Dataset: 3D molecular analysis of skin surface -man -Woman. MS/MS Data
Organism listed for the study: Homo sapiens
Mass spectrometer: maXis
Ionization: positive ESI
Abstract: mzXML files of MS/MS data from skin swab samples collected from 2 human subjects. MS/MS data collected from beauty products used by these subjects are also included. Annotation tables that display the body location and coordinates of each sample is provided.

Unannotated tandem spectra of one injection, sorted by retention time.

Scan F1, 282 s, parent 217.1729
ProductMz	abundance
199.9848	796
193.0035	796
184.0293	694
179.0214	305
177.0884	457
173.0262	643
163.0679	999
158.9223	474
143.1305	813
140.1114	762
124.0114	694

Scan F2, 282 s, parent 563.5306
ProductMz	abundance
561.3567	518
561.3126	999
561.2704	619
560.3328	506
553.2336	746
516.9907	480
516.2579	480
505.3071	480
500.7868	784
486.2879	607
471.2673	531
426.2380	493
405.4000	582
374.2362	544
366.1277	480
365.2716	480
365.2373	506
361.3688	544
359.0425	480
321.1934	493
310.1248	556
268.1628	784
265.1410	619
249.1441	670
227.9949	518
206.1090	632
188.0214	518
130.0529	480

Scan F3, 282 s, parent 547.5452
ProductMz	abundance
545.3304	999
541.1088	634
537.9290	698
505.4196	682
503.2523	809
495.5861	761
469.2652	666
467.2888	650
459.2798	714
457.0140	824
449.2500	777
443.0675	729
412.9751	777
391.2036	602
390.0042	761
376.8082	729
365.2830	666
347.1898	682
331.0896	698
309.1759	761
289.1077	650
264.1310	745
243.1596	698
216.1498	729
200.1170	682
166.1031	714
91.0489	951
84.9698	634

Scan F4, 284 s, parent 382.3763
ProductMz	abundance
380.2125	946
380.1839	571
357.1523	232
349.9761	642
347.2158	714
331.1656	767
325.2250	589
324.0741	464
316.9602	232
314.9794	571
313.0718	999
309.1655	642
290.2083	714
289.1179	767
282.3305	500
223.0614	589
200.9539	589
195.0295	339
159.0954	696
149.1301	928
149.0977	607

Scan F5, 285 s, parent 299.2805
ProductMz	abundance
297.1237	911
279.2365	491
259.2545	596
257.2464	666
251.2594	561
241.1594	561
240.2253	999
240.1007	315
229.0689	456
224.9646	543
199.0265	718
190.9936	596
187.0651	947
167.1434	666

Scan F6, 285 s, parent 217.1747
ProductMz	abundance
215.0834	830
213.9992	102
213.1965	813
200.9258	796
199.0938	745
177.0065	525
176.0177	677
175.0528	440
170.0683	745
154.0610	762
134.9406	999
131.0100	626
129.9849	508

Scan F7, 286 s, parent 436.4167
ProductMz	abundance
434.3905	721
434.2528	491
434.2122	524
433.2590	524
417.2526	671
417.0778	442
416.2371	753
395.2088	623
391.9718	524
370.1712	458
344.1417	950
343.9904	655
335.1610	458
330.9342	524
330.8618	573
329.9937	262
296.2086	278
276.9204	753
271.0676	737
267.7028	491
252.0107	999
219.9727	623
205.1191	671
204.9795	508
184.8996	491
158.9625	933
151.0382	442

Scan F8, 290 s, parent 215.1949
ProductMz	abundance
213.1381	580
213.1149	559
203.1174	193
203.0975	505
184.1884	494
164.0959	64
162.9051	526
154.0879	290
126.0806	376
124.8280	258
105.0533	999

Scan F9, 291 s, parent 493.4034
ProductMz	abundance
491.2632	999
478.3472	688
474.3474	610
456.3629	649
456.2779	571
449.9795	558
447.6778	623
441.6985	545
433.9377	765
411.2660	649
403.2230	584
396.2214	532
373.2165	714
335.2150	558
297.1472	714
295.0175	882
285.2834	830
262.1779	584
234.1408	584
227.1332	545
226.1267	519
217.1571	610
212.2008	623
167.1020	584
153.0843	519
119.0777	623
102.0645	675
100.9918	636

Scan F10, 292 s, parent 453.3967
ProductMz	abundance
451.2489	533
451.2282	999
448.1916	766
437.2643	666
434.0621	766
432.6910	682
422.6915	366
419.2621	566
418.3092	666
416.2403	583
413.2740	483
405.7041	449
395.0222	716
394.3304	466
384.1862	516
383.2780	400
383.2508	500
379.2567	716
323.2289	682
311.0889	883
306.9788	849
303.1350	350
263.1292	449
238.9270	333
223.1295	982
223.0879	566
158.0804	400
131.9841	449

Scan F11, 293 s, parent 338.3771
ProductMz	abundance
336.2946	721
321.9283	999
315.2867	536
295.2160	759
275.2010	389
274.1160	832
265.1247	518
264.1310	666
262.9939	518
260.9745	759
249.0216	832
246.9597	592
244.9968	814
208.1135	721
207.0614	352
149.0928	685
121.0598	685
107.0842	888
92.0542	796

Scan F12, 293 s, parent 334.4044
ProductMz	abundance
332.1838	411
323.6944	455
317.2809	832
316.2826	999
310.1493	344
299.2813	444
298.2701	544
289.9439	388
280.2697	566
279.1897	89
251.1835	233
245.0030	566
237.0792	377
236.9750	289
176.0202	233
157.1088	411
148.1322	322

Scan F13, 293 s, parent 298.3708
ProductMz	abundance
285.1795	138
283.2439	112
281.2624	586
280.6978	112
280.2628	591
278.2429	163
263.2327	240
262.2425	143
261.2253	66
258.2749	51
258.2429	112
257.2435	999
250.2488	153
239.0625	143
234.8052	153
233.0796	240
215.9157	46
195.1379	148
183.1718	204
125.0572	189
121.0970	168

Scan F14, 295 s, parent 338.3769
ProductMz	abundance
322.2104	881
321.1933	373
320.0709	796
286.7206	711
283.1903	677
279.1265	508
262.9938	542
255.9457	660
245.0186	423
244.9936	660
227.1784	677
219.7630	559
217.1162	728
207.0270	491
191.1089	999
181.8197	102
171.1363	898
169.0912	864
151.0038	559
147.1047	677
141.9924	576
137.0894	508
118.9931	694

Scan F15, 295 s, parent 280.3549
ProductMz	abundance
278.1798	942
269.7846	884
250.2508	865
236.1212	749
225.0271	999
218.9584	980
187.0540	634
160.9151	980
143.0305	749
132.9530	769
111.0554	653
93.9791	980

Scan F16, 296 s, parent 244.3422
ProductMz	abundance
242.2390	757
241.9634	586
227.1965	655
225.1436	500
217.0987	999
207.0844	586
202.1263	775
183.1450	620
183.1180	757
183.0992	672
179.1013	741
171.1208	723
160.9657	603
158.8972	568
146.0929	586
141.8432	465
135.0006	809
130.0098	879
94.9946	655
79.0617	947

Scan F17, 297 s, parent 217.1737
ProductMz	abundance
214.7888	864
205.0991	960
177.0059	999
158.0706	672
137.9926	807
125.0551	711
100.9900	864

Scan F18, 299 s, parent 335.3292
ProductMz	abundance
333.2254	405
333.1978	999
333.1625	891
332.8731	527
317.2576	702
299.1367	149
298.2769	405
297.1473	581
276.9763	230
275.1910	675
244.9895	634
240.9985	662
232.0599	702
228.9693	364
223.0910	405
217.2305	648
203.0154	769
191.1749	607
182.9967	567
177.0486	648
170.0862	621
120.0787	594
116.9335	837
115.0348	351
113.0099	418

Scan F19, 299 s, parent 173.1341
ProductMz	abundance
159.8391	975
155.9635	975
113.9617	999
113.0120	690

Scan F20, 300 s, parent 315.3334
ProductMz	abundance
313.1632	705
306.1463	544
298.2288	734
296.2870	573
295.1544	441
294.9869	470
286.1547	705
285.1088	838
284.1320	999
280.2599	573
276.1094	573
259.1646	411
258.9084	382
256.1431	558
250.2445	676
249.2351	661
242.1459	441
223.1326	676
220.9947	514
202.8425	544
197.0465	617
190.1062	573
149.0563	573
136.9589	779

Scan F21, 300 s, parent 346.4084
ProductMz	abundance
334.0142	236
328.1957	224
325.1711	157
293.2126	87
290.1995	166
288.0699	112
287.2363	187
278.8872	170
259.9084	137
258.9917	120
251.0069	178
243.0137	124
229.8645	87
229.2043	178
229.0176	137
228.2068	149
227.1967	999
227.1064	166
220.9948	145
211.1472	178
209.9548	199
201.1457	153
193.0421	203
160.9682	91
152.9958	95
129.0450	153

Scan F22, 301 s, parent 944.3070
ProductMz	abundance
935.0873	854
923.6105	726
912.4930	654
898.2316	872
876.4727	708
874.4827	690
862.8765	763
859.4197	690
822.9656	690
810.6253	981
724.0556	654
719.3248	708
710.4613	654
669.0147	799
664.8524	708
610.0203	781
540.3082	635
518.2672	763
509.0808	672
483.2342	654
469.1746	708
457.1798	763
435.2032	945
338.2094	708
298.1464	963
275.1977	926
153.0623	999
134.9983	745

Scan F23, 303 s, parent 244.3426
ProductMz	abundance
239.1737	907
226.2679	592
214.2527	851
185.0350	518
184.0960	740
179.0376	999
164.9385	869
162.1115	759
161.9849	629
150.9918	851
150.9258	647

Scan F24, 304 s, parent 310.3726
ProductMz	abundance
308.0403	705
304.9920	646
292.0965	862
291.2027	548
281.1552	999
281.0618	509
280.9884	627
275.1932	803
275.0925	333
274.1955	431
273.8003	411
255.1827	568
243.0327	881
241.1874	725
237.1071	666
235.0831	607
221.0010	940
203.0356	451
200.8583	529
181.1096	294
177.1655	646
177.1231	862
155.1076	940
151.0431	705
139.0748	999
127.1085	979
117.0650	803
107.0041	627

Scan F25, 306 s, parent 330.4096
ProductMz	abundance
328.1490	596
315.1243	532
313.2938	580
312.3013	596
295.2597	693
294.2823	757
292.1336	757
289.7036	725
289.0909	709
280.1249	757
272.1267	725
270.0267	693
267.1830	548
248.8993	854
240.2302	612
239.0012	757
238.9089	741
235.8982	580
228.0611	628
227.2025	999
211.9635	596
170.1253	951
161.0566	709
156.9817	709
151.1115	693
145.9679	580
109.0952	580
105.0269	516

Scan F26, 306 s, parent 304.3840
ProductMz	abundance
299.9221	230
288.2829	241
287.2736	395
286.2717	999
283.1805	626
279.0170	472
272.1300	450
268.2867	494
268.2590	801
256.2548	373
248.1276	516
242.2452	417
238.1805	516
221.1014	406
217.9586	582
207.1990	439
204.9509	582
166.9840	373
162.8444	285
158.9650	615
123.9737	516
108.9456	417

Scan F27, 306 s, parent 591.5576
ProductMz	abundance
589.4720	814
589.3429	980
589.3273	740
589.2894	833
573.3356	925
571.5802	888
571.3472	851
531.9371	684
497.9945	999
485.3057	703
425.0600	721
423.1913	851
412.1750	703
352.2730	759
315.0042	684
303.9710	684
293.1957	906
291.1685	814
280.1415	851
265.1897	721
251.0323	870
247.1257	703
245.1340	814
237.1069	721
203.1063	833
171.1000	759
137.0592	721
134.9983	703

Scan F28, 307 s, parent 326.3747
ProductMz	abundance
324.1817	400
311.2227	410
306.1744	290
306.1361	479
303.2879	320
289.1721	370
285.2816	999
283.0834	270
277.8682	370
268.2704	420
267.2903	470
267.2660	670
264.0082	290
250.1660	60
226.8847	200
226.8397	370
224.1148	439
196.1873	140
158.0205	520
110.9674	400
107.0802	330

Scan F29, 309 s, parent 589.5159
ProductMz	abundance
572.3214	194
571.3094	535
556.3597	169
554.2996	310
553.3033	424
537.3061	148
479.1183	148
475.2368	172
435.1037	154
416.2384	172
415.2324	627
403.2284	160
402.2214	274
401.2112	999
397.2258	658
383.2030	744
374.1246	157
362.2166	252
228.1304	160
227.1238	350
213.1106	289
195.1351	181
189.1117	151
171.0739	160
167.1125	172
164.8744	145
157.0863	277
144.9503	203

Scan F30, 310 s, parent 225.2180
ProductMz	abundance
216.0445	588
186.9534	803
185.1214	999
183.9969	588
183.0938	627
182.9538	745
167.1434	999
144.0772	470
142.9711	745
135.0029	921

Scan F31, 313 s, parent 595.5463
ProductMz	abundance
593.3328	999
592.3080	656
588.8199	894
580.3478	731
580.2903	566
575.3616	731
537.4031	581
529.3107	641
508.1746	626
501.3615	581
492.5830	731
487.3505	626
487.2275	581
442.8038	626
410.2181	611
409.2272	671
403.2236	626
386.9961	611
378.2039	656
291.1447	566
277.1323	626
265.0762	805
253.9506	671
215.1388	656
201.0189	641
151.0723	596
134.9992	581
125.0907	566

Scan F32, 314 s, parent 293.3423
ProductMz	abundance
291.2262	168
291.1889	126
291.1074	164
291.0565	156
291.0327	92
288.7019	34
283.2809	168
275.2242	141
274.2183	122
273.2110	160
272.1106	141
255.2746	168
247.1632	114
233.9158	168
233.1131	156
221.0304	137
206.0050	233
195.0907	217
161.1273	175
160.1322	999
160.0909	172
144.9911	183
133.0288	202
128.9818	156
128.9027	99
127.0972	156
124.9772	80
123.0736	114

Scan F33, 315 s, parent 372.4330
ProductMz	abundance
370.1363	824
358.2322	807
353.2220	807
336.3018	579
326.1729	999
324.1600	649
321.0934	754
315.3608	772
315.0853	701
310.9488	596
306.1533	964
298.1567	684
268.2507	701
263.2424	841
253.2124	544
249.1440	473
239.1179	456
228.9091	561
222.8058	561
221.1545	508
206.9325	561
194.9183	807
193.1444	666
191.0484	666
155.9412	736
151.0404	946
109.0972	613
93.0669	999

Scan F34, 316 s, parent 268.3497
ProductMz	abundance
250.2477	515
249.1472	624
241.8210	905
239.1291	999
238.2541	718
232.9581	531
229.2133	609
214.9870	968
209.1482	562
205.1132	734
205.0078	640
197.0578	796
186.9969	671
181.1415	203
176.0150	702
166.9787	422
142.0565	515
139.8335	422
130.9986	702
111.1183	671
97.0576	687
94.0852	734

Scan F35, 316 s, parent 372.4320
ProductMz	abundance
370.3010	339
356.2315	412
337.1636	275
328.6573	440
314.1818	293
309.1374	385
308.0992	257
297.2401	284
290.8561	394
269.3011	284
269.2652	367
268.2589	999
267.7035	330
257.2430	202
254.2118	632
253.2174	660
246.0912	357
241.0820	458
179.2104	376
173.9198	586
173.0968	339
169.9566	422
161.0944	238
156.0356	385
145.9750	467
137.1267	467
123.1155	293
89.9057	486

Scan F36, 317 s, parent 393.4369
ProductMz	abundance
391.2403	578
391.2062	656
390.9482	515
379.7265	671
356.2770	421
355.3424	421
355.2823	687
349.6638	999
349.3142	468
348.6674	843
346.6565	562
340.1227	780
337.8695	500
337.3211	718
336.1527	687
313.8824	500
304.2557	437
302.9558	515
290.2407	546
290.1747	406
269.2721	656
268.2615	827
243.1412	468
211.1937	687
199.1052	609
192.1890	624
130.9942	874
126.0473	796

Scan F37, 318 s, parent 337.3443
ProductMz	abundance
335.6713	678
335.2206	754
335.1848	603
305.1414	999
301.9451	848
291.2231	716
287.0815	943
275.8917	754
274.9274	603
257.1093	302
239.1582	848
235.0983	962
206.0435	773
197.0133	566
190.9222	773
184.0861	924
178.0697	962
150.8524	830
135.0100	924

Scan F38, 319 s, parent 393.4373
ProductMz	abundance
389.8161	500
374.7142	638
373.2789	569
351.3515	596
336.3060	527
335.2996	999
334.9754	485
334.2729	735
313.3222	555
309.1309	805
303.3159	569
303.1635	485
290.2935	693
290.2324	555
286.2293	500
273.2014	791
270.1676	583
268.2599	638
258.9312	541
235.1960	472
213.0892	583
213.0224	500
203.0696	666
191.0597	513
156.9494	500
152.0057	541
148.9206	500
111.1143	818

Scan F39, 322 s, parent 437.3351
ProductMz	abundance
435.2674	641
431.0050	597
421.2211	403
417.2610	537
410.3797	746
398.3561	999
393.1982	671
390.1383	597
380.0525	701
379.0756	611
376.9555	477
375.2075	358
364.8957	492
359.7748	686
339.2426	492
332.1155	388
321.1760	552
293.9938	701
288.2088	597
287.1255	567
280.0786	656
276.9438	820
231.7664	447
207.1047	477
199.9738	552
191.1725	567
177.0569	805
93.9329	462

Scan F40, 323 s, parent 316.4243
ProductMz	abundance
314.3195	370
301.8550	191
301.3401	213
300.2936	438
299.8670	314
298.9270	247
296.2839	550
291.1346	292
282.2748	999
279.2336	449
275.9741	269
269.2654	348
259.1328	314
255.0458	460
254.1219	483
245.2244	415
241.2490	393
237.9994	314
225.0750	135
208.1768	516
171.9704	629
153.0008	393
151.1506	494
144.9264	337
106.0798	382

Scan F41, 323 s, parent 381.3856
ProductMz	abundance
379.3968	557
379.2418	622
379.2110	655
365.6750	606
365.2375	737
360.2464	868
359.1822	688
349.1653	655
340.2803	574
329.1880	508
326.9283	705
325.1354	655
324.9273	475
296.8664	524
291.2061	705
290.0661	442
289.0131	574
284.9747	721
281.0682	737
276.7813	442
191.0926	737
182.1070	655
166.0827	999
165.8981	770
146.0713	655
81.0791	803

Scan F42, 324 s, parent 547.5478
ProductMz	abundance
538.8157	999
529.2908	610
526.4946	847
491.1709	832
489.1093	555
479.6805	652
475.2847	569
447.2155	527
416.9476	555
398.1691	666
381.1157	624
375.0259	708
365.1919	763
363.2059	583
350.2034	597
345.1944	555
296.7602	541
270.9201	610
263.0166	610
229.1231	763
223.0675	527
207.1360	610
193.1169	583
171.1026	597
168.1018	638
155.1050	541
141.0882	680
125.0929	666

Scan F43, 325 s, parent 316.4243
ProductMz	abundance
314.3175	817
312.3153	399
309.2635	726
304.0229	399
303.0142	272
301.1812	799
300.2975	563
295.1854	636
279.2430	654
278.1800	672
273.0070	618
269.1478	999
259.1391	417
247.0224	672
246.9724	890
229.0146	599
223.0347	399
208.9412	236
187.1793	599
158.0856	945
131.0009	763
96.9498	454

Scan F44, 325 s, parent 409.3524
ProductMz	abundance
407.2387	930
407.1847	976
401.2840	522
391.2470	522
386.2448	658
365.1537	999
364.2038	545
356.2090	999
350.9857	749
331.1548	681
323.2794	386
321.0258	953
291.2839	862
290.7747	613
286.0034	136
270.9757	386
265.8381	840
235.0889	999
233.0098	976
174.0511	930

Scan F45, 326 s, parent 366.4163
ProductMz	abundance
363.2023	759
327.1192	611
321.1260	778
319.1145	666
306.1155	685
303.1495	833
299.0821	648
284.9716	648
265.8773	740
263.9826	999
249.1484	740
245.0706	833
242.9799	500
241.1379	685
237.9934	648
162.9055	352
137.1339	907
131.0010	907
125.1286	778
93.0402	703

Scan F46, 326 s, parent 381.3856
ProductMz	abundance
379.2072	841
366.2843	684
365.2226	281
363.1530	263
362.2208	578
334.1419	771
319.1074	964
314.9974	456
306.9481	999
288.2426	368
260.0274	982
219.1443	105
217.0520	684
216.9992	718
175.0977	789

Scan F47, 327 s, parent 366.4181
ProductMz	abundance
364.1624	528
348.1141	754
345.1208	245
331.1878	999
323.1224	716
318.8835	961
303.9227	226
281.9565	302
281.1885	509
280.9617	452
277.2253	603
276.0405	622
272.9975	546
269.7883	848
253.1461	772
251.0924	678
248.2062	810
243.0451	716
231.9542	754
227.0858	848
212.1028	565
205.0708	697
163.1062	829
134.9985	791

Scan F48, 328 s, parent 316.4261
ProductMz	abundance
314.3092	583
313.2659	400
299.3162	682
293.0972	632
285.9230	999
218.0587	450
216.9494	915
214.0343	766
167.1050	782
149.0493	583
147.1315	566
137.8268	666
125.0930	882
110.9130	732

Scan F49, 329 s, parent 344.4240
ProductMz	abundance
342.3096	99
340.1042	171
326.3012	340
325.1964	112
323.1472	114
310.2897	102
309.3011	179
308.2927	999
291.2874	99
290.2853	223
290.1475	117
279.2863	191
277.8185	99
276.2622	134
273.2525	114
270.1477	119
250.9503	99
244.2407	97
243.1225	107
225.2201	134
219.1235	92
215.1768	102
213.0368	126
171.1364	92
150.9330	117
125.0951	119
121.1004	129
112.9191	94

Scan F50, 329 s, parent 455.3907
ProductMz	abundance
453.1727	491
445.2652	789
437.2525	473
433.2796	824
420.2860	684
411.2263	719
397.1137	596
393.3043	614
390.9638	859
389.1914	912
374.1133	771
371.2693	859
341.1581	789
327.1838	841
322.9684	491
322.7181	824
322.6502	807
303.1494	526
281.2384	929
281.0315	614
274.9669	841
251.0607	965
232.8428	684
224.1684	544
217.1750	578
194.1608	999
166.0878	701
136.0060	491

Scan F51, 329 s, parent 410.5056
ProductMz	abundance
408.2538	359
377.3377	515
376.3257	562
367.1185	624
365.2224	609
364.1698	999
362.9329	593
338.9456	827
325.9756	764
321.2007	780
314.3090	468
273.8890	530
265.1994	577
259.9695	250
244.9565	656
243.0977	656
219.9372	624
195.0519	406
191.1394	437
109.9156	702
